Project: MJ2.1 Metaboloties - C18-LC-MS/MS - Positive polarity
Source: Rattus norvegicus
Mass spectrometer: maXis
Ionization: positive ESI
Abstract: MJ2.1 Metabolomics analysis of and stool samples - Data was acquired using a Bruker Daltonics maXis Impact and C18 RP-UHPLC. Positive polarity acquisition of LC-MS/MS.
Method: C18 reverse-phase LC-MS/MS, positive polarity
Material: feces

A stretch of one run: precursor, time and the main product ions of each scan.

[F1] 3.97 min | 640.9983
101.0652:266 130.0869:242 141.0054:258 147.1332:274 161.0187:254 167.0764:274 192.1143:274 201.1264:233 249.0517:303 263.1063:299 285.0659:229 317.0003:295 327.1042:311 346.0027:233 356.8969:250 373.9590:229 386.9156:270 394.9543:237 407.9238:274 429.7842:287 432.3558:360 485.9250:237 522.0087:237 602.0175:999 603.2744:270 613.9981:266 619.9686:303 622.0222:410

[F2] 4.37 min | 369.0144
119.0870:722 126.9675:855 131.9621:722 131.9804:915 151.1124:999 163.0078:674 167.0122:746 179.0403:674 189.9901:674 192.9474:686 212.0735:698 222.9836:698 225.9444:795 244.9616:806 246.0800:987 246.9290:710 252.9368:915 254.8742:686 268.0863:674 273.9218:759 275.0714:674 281.9427:891 288.8886:674 297.9803:759 305.1383:831 307.9902:795 330.0280:746 354.0556:722

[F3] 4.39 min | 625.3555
125.9926:12 247.9309:19 269.9369:11 274.9314:12 289.9425:24 290.9261:12 311.9516:11 331.9540:19 343.1599:12 349.9614:12 351.9594:20 393.9685:35 413.9772:24 415.9738:16 455.9838:27 456.9857:18 468.2469:29 475.9910:34 477.9883:48 478.9879:24 540.0051:144 541.0071:45 558.0136:33 559.0193:17 593.3311:24 594.3279:11 622.0284:999 623.0310:334

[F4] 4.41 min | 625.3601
125.9912:15 267.9420:10 289.9431:18 309.9508:12 331.9532:29 333.9517:11 351.9592:15 353.9526:10 393.9709:31 394.9762:10 413.9769:19 415.9713:31 455.9858:43 457.9822:17 475.9930:40 476.9978:15 477.9870:69 478.9883:14 540.0062:137 541.0104:33 558.0149:42 559.0142:12 622.0284:999 623.0323:353

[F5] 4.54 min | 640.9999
104.0530:164 113.1064:182 168.1032:159 206.1196:157 304.0624:169 304.9506:162 307.2045:147 326.1590:192 335.0515:155 339.0959:159 351.9709:145 363.2458:169 409.0446:157 412.9745:192 432.4175:155 440.0314:164 460.1256:164 466.1069:179 466.9099:150 471.8201:182 473.5794:162 503.3187:145 504.5951:167 602.0225:999 603.0334:159 604.0378:155 613.1802:157 622.0235:267

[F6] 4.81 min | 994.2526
248.1052:49 250.0317:57 355.2238:63 373.2337:999 374.2374:478 375.2394:47 376.9343:60 413.1244:50 462.1283:48 532.0408:49 622.0481:67 633.2465:59 637.8627:54 644.0071:450 645.0094:77 645.2047:59 651.1470:52 678.3284:47 684.6967:51 741.4170:56 744.2781:54 754.0841:66 768.6819:62 781.6512:53 804.8777:63 824.8887:50 846.0820:49 986.0162:50

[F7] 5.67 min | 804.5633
107.0884:81 161.1299:73 189.1686:132 243.2125:75 321.8286:78 355.2570:145 357.2787:482 403.7618:77 411.2337:94 413.2651:449 414.2692:160 415.2794:999 416.2850:119 431.2665:215 433.2773:99 449.2550:186 451.2496:84 460.2275:75 524.7916:82 541.1770:77 592.2172:76 597.1722:80 622.0251:127 644.3806:84 646.1633:73 691.3236:97 749.9229:86 767.2812:78

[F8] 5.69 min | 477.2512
97.0680:129 102.0549:125 109.0727:161 140.0837:132 149.1415:161 189.1632:136 199.9918:134 203.1730:134 233.1613:143 261.1812:127 269.2233:129 360.1038:140 395.2219:161 406.8159:129 413.2315:227 415.2416:225 424.1147:125 431.2506:705 432.2582:350 433.2471:187 433.8118:125 434.3917:127 437.2235:127 449.2520:999 450.2589:500 458.3190:167 459.3198:163 474.2848:156

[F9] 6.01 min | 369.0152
95.0822:135 100.9712:94 118.9243:143 121.1001:101 123.1180:88 145.9442:94 159.1170:88 165.9398:88 171.0391:94 186.9712:91 191.1168:101 206.1139:95 208.0221:94 211.2057:91 229.9270:89 247.9307:128 252.1116:95 258.0228:88 268.2628:999 269.2693:144 283.9491:88 288.9966:107 293.9453:103 307.2418:104 307.2563:94 318.9890:89 345.2227:97 355.9660:107

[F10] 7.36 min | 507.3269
82.9437:46 84.9602:57 111.0438:42 130.0870:59 145.1120:44 155.0851:43 157.0273:57 164.9298:44 167.0275:55 188.0766:41 211.0006:39 222.8648:44 228.0831:43 243.1105:46 258.8826:49 266.0004:55 290.9975:60 328.0396:49 348.0136:53 376.1663:47 421.2149:47 445.1187:44 446.2775:50 452.8620:51 456.2233:40 483.1240:55 491.3215:49 507.3287:999

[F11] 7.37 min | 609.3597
116.0068:113 161.0060:120 170.0629:130 172.0964:128 199.0175:163 205.1930:123 213.0734:144 238.9713:128 280.9153:123 287.1440:144 295.8949:123 314.9151:151 337.8012:128 337.8743:116 345.2190:130 363.1967:120 370.4007:158 375.1837:144 381.0988:116 381.1453:118 412.1226:139 419.2689:135 506.8397:142 509.9687:135 526.2369:151 592.2469:118 606.4249:203 609.3582:999

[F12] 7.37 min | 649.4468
82.9437:118 87.0455:118 104.9065:124 135.0056:133 144.9348:141 149.1028:107 173.0733:98 175.1115:91 178.8992:98 180.8965:92 184.0791:133 201.1322:104 226.9675:102 228.1071:91 254.1287:152 268.1220:109 276.9243:91 317.2090:130 328.2233:105 407.2052:133 412.9746:91 419.2729:92 425.5205:98 427.0516:124 449.2520:94 511.2895:113 561.1256:109 649.4531:999

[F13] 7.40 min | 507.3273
86.0633:124 133.9911:75 153.0468:78 156.0697:71 175.0379:70 201.1013:78 243.1167:82 254.0939:84 276.9408:67 287.9296:75 301.8064:71 307.7973:70 326.9064:72 341.8694:67 349.0863:77 353.7525:71 357.2199:72 367.0146:67 373.2300:80 375.1799:75 406.8122:119 422.3154:74 426.9449:68 427.1749:95 431.2057:91 437.5345:95 463.8092:98 507.3272:999

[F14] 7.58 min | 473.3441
98.9853:126 107.0845:92 109.0622:72 127.0101:71 137.1369:86 159.0068:71 159.9483:83 161.0969:74 163.0560:74 173.1361:85 178.1768:108 187.1154:74 194.1202:108 219.9422:86 224.1013:80 227.1864:71 230.1416:83 232.8368:71 277.0898:89 281.1088:77 281.8893:81 301.1441:72 342.2042:71 353.1995:72 403.2154:81 427.1874:85 455.3068:89 473.3439:999

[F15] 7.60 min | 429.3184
112.0854:51 132.9850:60 135.0819:57 144.1080:63 147.0585:53 147.1197:58 173.0838:60 187.0012:67 190.1656:53 199.1410:56 212.8850:52 239.1743:55 242.1289:67 261.0979:59 286.9489:60 311.2968:258 312.2908:69 321.9861:61 325.9618:56 343.2274:58 345.2414:62 357.2275:61 371.1896:63 373.1956:67 373.2225:72 389.1911:56 414.1716:52 429.3181:999

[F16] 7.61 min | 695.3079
219.0232:65 266.9450:63 313.9001:77 329.9980:74 330.8871:73 361.0102:77 387.7804:76 401.1501:83 411.2071:77 435.7898:84 454.7724:65 461.1842:66 465.1077:70 495.1986:74 513.7834:65 532.0699:67 536.3694:84 541.0068:77 559.7328:76 563.2629:999 564.2675:229 565.2674:157 574.9191:73 576.3978:66 603.3057:90 606.2734:83 692.4962:69 695.3057:407

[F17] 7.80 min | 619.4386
125.9912:62 267.9393:75 269.9347:84 274.9305:53 289.9428:68 290.9295:68 291.9394:56 329.9562:66 331.9532:122 333.9479:50 351.9568:132 352.9441:55 371.9653:60 393.9684:149 395.9682:79 413.9767:207 415.9719:164 416.9670:61 455.9855:211 457.9834:64 475.9930:279 477.9880:450 478.9859:61 540.0057:999 541.0071:106 558.0140:442 559.0182:54 619.4373:60

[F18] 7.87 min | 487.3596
90.9763:114 107.0866:80 111.0481:83 115.0753:98 130.0666:66 175.0275:73 187.0367:79 187.1046:67 189.9573:73 212.0968:72 216.9283:67 220.8839:95 223.1798:92 234.8526:76 256.9066:86 265.0256:99 269.0085:76 269.0542:69 302.9441:85 323.2289:79 327.0289:85 334.9283:72 349.0644:86 355.2389:67 392.8593:70 467.1167:91 485.3578:88 487.3572:999

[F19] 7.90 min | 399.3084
97.9575:84 97.9929:89 98.9992:98 107.0845:85 115.9630:75 117.9598:76 126.0975:107 129.0233:89 133.9799:76 135.9730:76 145.0810:72 151.9396:75 154.9640:88 160.8901:76 183.9767:76 194.0759:72 215.0892:73 217.1032:197 226.9138:75 233.1567:86 274.9396:80 282.0062:85 287.9905:78 293.9967:73 301.2404:69 334.3171:72 393.9627:72 399.3054:999

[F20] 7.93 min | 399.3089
112.9923:101 115.9635:97 116.9703:110 117.9578:143 118.9677:123 119.9586:132 136.0634:143 139.0761:105 151.9837:95 171.0626:97 174.0083:121 176.1180:112 186.9142:101 193.9567:117 208.9581:101 228.9096:137 255.9388:99 316.0014:115 316.9153:108 326.9747:152 327.9857:101 330.9520:132 341.1420:126 354.0078:99 364.4102:101 374.9489:97 393.9723:145 399.3091:999

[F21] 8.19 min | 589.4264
105.0512:83 125.9926:85 140.0791:71 143.0145:76 156.9476:71 164.9221:129 224.9682:72 226.8687:67 230.1264:67 237.1920:99 237.7343:72 268.9659:67 284.8947:81 301.0505:67 317.2126:100 328.9405:81 339.9016:76 348.9489:71 381.2269:67 393.9597:79 411.3627:231 412.3648:99 443.0871:86 457.0051:100 486.1440:83 493.0859:78 586.0793:92 589.4241:999

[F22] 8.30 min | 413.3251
106.0686:72 119.0611:48 133.0995:54 148.9234:46 149.0957:49 156.9503:45 161.0945:73 161.1349:62 171.1044:53 175.1111:106 176.0047:62 176.0839:47 185.0219:64 185.8667:51 192.0621:53 202.8986:50 203.0601:53 214.1227:47 215.0371:45 248.1711:52 259.1818:53 268.1223:54 285.1847:55 286.9794:51 298.0915:46 307.1179:64 367.1521:46 413.3201:999

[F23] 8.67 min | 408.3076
80.9442:105 94.0299:409 109.0998:109 112.0391:139 121.1046:139 131.9827:111 136.0731:125 150.0911:103 155.0184:111 158.9918:93 164.9171:97 171.0574:95 178.1174:310 192.1375:89 200.0342:89 207.0170:115 221.1702:107 229.1956:97 248.1615:91 250.1779:999 250.8056:107 264.2705:113 266.1729:258 281.1355:111 287.0937:89 288.7704:121 292.2607:91 323.1466:95

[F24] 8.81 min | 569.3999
102.0690:69 109.0998:55 134.0901:81 183.2036:43 184.8906:74 185.8909:57 196.8833:48 208.1456:51 224.0210:47 262.9420:42 264.8442:46 266.2763:71 283.1759:50 285.1096:60 288.8954:45 294.8325:62 311.3094:54 355.1901:46 359.1767:46 370.2785:49 396.1208:48 440.3337:45 450.2809:43 457.0946:44 477.8250:47 490.0006:47 551.5061:69 569.3997:999

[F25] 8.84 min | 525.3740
124.0874:57 142.1647:49 171.0601:48 172.0966:77 174.8960:47 188.9503:54 196.9811:60 210.0748:43 212.1170:45 216.0850:44 240.9795:67 243.1336:49 247.1073:56 286.8381:58 313.1820:45 338.0281:52 355.0365:54 356.0187:44 363.1591:44 371.1591:60 398.3319:73 441.7994:45 451.1590:61 481.1163:44 508.4617:45 520.0439:46 522.6047:61 525.3762:999

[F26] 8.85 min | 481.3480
94.0769:115 123.0509:102 128.9511:91 141.9893:70 158.9592:68 164.9197:67 165.1138:67 172.0913:84 183.0072:71 184.8909:77 185.8964:81 202.0413:122 206.1969:77 207.0914:88 214.9525:93 233.9029:67 237.1493:115 252.1677:82 254.0889:73 288.0816:82 289.0002:67 290.9604:77 306.1846:94 331.8281:79 384.7678:76 401.7994:68 479.3539:121 481.3477:999

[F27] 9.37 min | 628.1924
135.1189:86 167.0549:107 207.0327:219 223.0627:684 224.0690:99 225.0410:179 226.0425:118 267.0013:140 281.0516:168 283.0442:101 285.0066:276 285.0996:96 286.0106:153 287.0047:138 297.0848:185 299.0614:289 300.0609:163 301.0644:104 331.0991:116 341.0125:167 355.0665:999 356.0703:186 357.0663:186 358.0612:123 359.0268:253 371.1042:156 372.1048:100 429.0836:93

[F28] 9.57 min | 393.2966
91.0547:26 97.1092:22 107.0577:23 111.0438:27 121.0280:46 148.1793:29 149.0235:999 150.0258:109 159.9684:24 166.1449:29 167.0359:39 172.0965:26 229.0420:29 230.0964:24 234.0305:21 260.1222:24 271.1652:20 281.1887:36 282.1564:23 287.0364:25 291.0824:20 297.0007:21 305.2217:21 306.8738:30 307.2256:24 331.8244:21 352.0906:26 393.2957:137

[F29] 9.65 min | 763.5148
80.9478:82 97.0774:105 98.0741:102 101.0721:999 102.0711:85 175.0064:73 185.8855:64 188.0795:76 212.0967:81 240.0915:61 315.7698:68 342.7709:64 351.1363:61 352.8970:62 430.2296:84 439.3498:68 445.7824:82 496.2700:65 505.1139:64 525.0203:96 541.0023:81 596.3525:79 598.2913:81 607.3921:78 608.3510:73 671.9590:62 702.5042:62 761.4698:64

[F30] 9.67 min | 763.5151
98.0618:114 100.1101:83 101.0711:999 102.0716:114 107.9668:65 140.0956:105 149.0980:82 190.9093:62 213.0126:87 224.1013:77 262.1527:96 284.1302:67 287.0398:73 291.2080:65 342.7770:62 438.8664:82 447.2569:68 450.7408:64 495.2940:77 505.1048:64 551.3147:67 607.3890:141 608.3966:64 632.9213:93 663.4479:79 719.9744:77 746.4980:85 763.5245:141

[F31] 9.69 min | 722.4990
139.0503:23 187.0473:20 245.1233:21 284.8107:20 328.1008:21 381.8715:21 439.2036:38 440.2098:22 495.2675:177 496.2700:71 497.2721:26 524.3458:22 551.3267:170 552.3304:95 560.3312:21 560.7347:21 577.2521:24 607.3866:185 607.5514:20 608.3841:79 609.3848:45 633.5512:19 663.4498:86 664.4556:63 665.4557:21 685.1731:21 685.4324:999 686.4343:66

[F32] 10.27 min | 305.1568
80.9495:81 82.9454:77 101.0631:97 107.0864:84 119.0587:77 125.0903:63 136.0633:104 142.0673:69 147.0945:79 157.1020:65 160.0538:81 165.0676:81 178.0890:68 178.8486:65 179.0401:75 191.9130:91 193.1047:65 206.0910:72 206.1196:64 209.1304:83 219.1995:65 220.1661:67 224.1190:73 261.0880:64 263.0900:91 292.1176:86 303.1473:173 305.1562:999

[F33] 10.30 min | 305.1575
106.0398:81 136.0610:81 149.0842:121 149.1076:71 161.1019:80 172.0469:74 173.0863:116 176.1470:76 181.1091:112 184.9785:97 187.0637:90 188.0846:86 191.1372:102 195.0130:88 199.9919:83 206.1197:81 223.0815:80 224.9503:73 225.1382:107 226.1117:85 230.0932:95 232.0668:74 246.1329:80 263.1288:109 264.0649:78 278.1928:102 303.1354:119 305.1587:999

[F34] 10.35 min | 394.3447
91.0527:69 100.9532:68 107.0885:58 124.0811:70 133.0858:67 134.0966:181 145.0018:56 149.0216:58 149.1367:71 155.1445:72 159.0844:71 163.0508:69 171.0859:56 172.0912:70 200.8588:57 211.0554:64 213.0966:74 246.0736:59 250.1604:70 251.1775:71 307.1453:65 308.1077:63 322.2533:141 323.2590:88 327.0573:58 335.8235:56 392.3230:87 394.3443:999

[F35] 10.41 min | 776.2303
147.0657:154 149.0457:180 223.0608:422 225.0470:119 239.0943:132 268.9784:141 281.0474:301 282.0526:253 283.0721:103 285.0086:391 286.0180:159 287.0081:100 297.0779:160 299.0613:564 300.0610:237 301.0565:293 341.0131:302 355.0706:999 356.0711:255 357.0667:389 359.0277:271 371.1024:410 372.0979:131 415.0290:103 429.0886:358 430.0847:141 432.1050:106 445.1171:123

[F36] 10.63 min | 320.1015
82.9455:86 117.0692:76 120.0588:91 133.0961:118 134.0837:77 134.1008:168 144.0793:64 145.0857:76 160.1143:77 176.1422:482 177.1472:89 184.0549:69 193.1297:72 207.0827:80 212.0908:99 214.0788:73 232.1486:64 252.1142:999 253.1184:124 254.1093:200 255.1313:83 261.1139:110 272.1314:76 272.8633:83 274.2707:107 292.1542:76 295.8334:85 318.1326:83

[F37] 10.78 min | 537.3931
126.9428:57 133.0881:76 214.8905:97 225.0367:85 282.2865:59 299.0702:57 355.2455:61 363.1701:113 368.2954:61 369.1926:59 382.1901:67 406.1668:67 461.2522:85 493.4037:83 535.2708:61 535.3703:69 535.4191:54 537.3907:999

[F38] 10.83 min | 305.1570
96.0794:98 116.9702:86 135.0633:102 135.9752:109 136.0912:129 143.0691:109 148.0849:83 151.0854:78 152.1062:79 164.0959:90 177.0717:128 180.9420:83 187.0664:93 192.1225:83 202.1373:129 205.1332:100 219.1054:83 219.8742:95 221.1023:78 238.1237:81 239.1311:95 244.1531:110 250.1195:78 265.1385:86 266.0944:86 272.1969:81 303.1417:274 305.1577:999

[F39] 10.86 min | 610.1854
147.0665:97 148.0608:115 149.0439:300 150.1072:104 221.0867:158 222.0880:104 225.0442:97 239.0957:299 240.0967:164 258.1603:104 260.0934:121 266.9994:130 281.0542:390 285.0066:333 299.0597:499 300.0619:254 301.0591:191 326.9713:171 346.9835:97 355.0690:999 355.1151:110 356.0665:320 357.0650:211 400.9795:189 415.0389:149 416.0323:175 417.0297:135 418.9897:248

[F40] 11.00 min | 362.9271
90.9770:836 103.9863:155 110.0698:98 119.0590:98 148.1021:91 150.0075:110 158.9640:999 171.0889:95 178.9793:129 202.8931:100 205.0197:102 214.9982:97 226.9502:301 233.0653:89 234.0309:97 240.1102:104 252.1161:93 255.1063:106 267.1500:89 268.0443:95 269.0511:98 270.1283:119 283.0488:93 289.1222:93 303.1104:110 320.0131:104 320.1661:208 361.2373:87

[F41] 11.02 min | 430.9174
90.9779:691 151.1016:51 158.9654:999 165.0846:41 167.0883:65 175.9509:57 182.8922:43 184.8919:73 203.0012:69 219.0076:45 226.9534:716 227.9526:60 231.0250:44 241.0959:45 253.0295:46 253.2066:53 268.0611:108 270.0631:61 297.0001:50 309.0909:60 346.2427:50 355.1147:48 376.1546:50 383.3764:42 386.3485:45 393.2845:56 428.2276:46 429.2979:45

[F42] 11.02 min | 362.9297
90.9781:999 91.0555:115 106.0633:88 109.0489:93 121.9715:124 125.0360:88 136.0948:87 158.9673:653 163.1035:109 168.0199:97 168.0586:95 174.1070:93 176.9756:88 183.0977:95 187.0900:88 212.1204:100 215.0944:90 226.9540:439 238.1462:93 242.0508:131 264.0514:98 266.0497:92 280.1688:102 296.0723:88 296.1749:97 305.1030:107 321.1050:120 321.2475:90
